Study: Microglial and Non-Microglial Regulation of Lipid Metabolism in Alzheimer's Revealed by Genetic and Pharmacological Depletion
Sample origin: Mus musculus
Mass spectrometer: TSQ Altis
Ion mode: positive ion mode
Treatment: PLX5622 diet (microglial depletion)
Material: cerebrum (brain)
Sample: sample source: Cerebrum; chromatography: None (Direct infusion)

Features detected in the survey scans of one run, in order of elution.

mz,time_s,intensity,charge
992.7,754,2.9e5,-
647.3,754,2.9e5,-
596.9,754,2.8e5,-
976.4,754,2.5e5,-
942.3,754,2.5e5,-
955.0,755,2.7e5,-
598.8,756,4.5e5,1
948.7,756,2.9e5,-
933.1,756,2.7e5,-
897.7,757,4.2e5,-
720.3,757,3.1e5,-
611.3,757,2.4e5,-
846.3,758,6.1e5,-
825.6,758,5.1e5,-
521.0,758,3.3e5,-
538.9,758,2.6e5,-
864.2,759,4.6e5,-
961.6,759,2.7e5,-
566.1,760,3.9e5,-
969.5,760,3.1e5,-
667.1,760,3.0e5,-
754.8,761,8.6e5,-
720.6,761,3.0e5,-
953.0,761,3.0e5,-
958.2,761,3.0e5,-
609.4,761,2.9e5,-
939.4,761,2.7e5,-
922.9,761,2.6e5,-
678.3,761,2.5e5,-
908.6,762,3.4e5,-
878.1,763,3.0e5,-
600.0,763,2.8e5,-
689.9,763,2.8e5,-
979.3,763,2.4e5,-
871.9,764,3.1e5,-
930.4,764,3.1e5,-
574.7,765,3.1e5,-
570.6,766,2.8e5,-
919.3,766,2.4e5,-
968.7,767,3.1e5,-
911.1,767,2.6e5,-
965.0,768,2.9e5,-
929.3,768,2.8e5,-
545.5,769,3.1e5,-
971.5,769,3.1e5,-
645.9,769,2.4e5,-
922.1,770,2.6e5,-
706.3,770,2.6e5,-
963.3,770,2.5e5,-
874.3,771,3.4e5,-
974.3,771,2.7e5,-
956.9,772,2.6e5,-
718.2,773,3.4e5,-
892.8,773,3.1e5,-
638.9,773,2.5e5,-
594.8,774,3.7e5,-
944.2,774,2.8e5,-
928.2,774,2.7e5,-
929.9,775,3.2e5,-
902.0,776,2.5e5,-
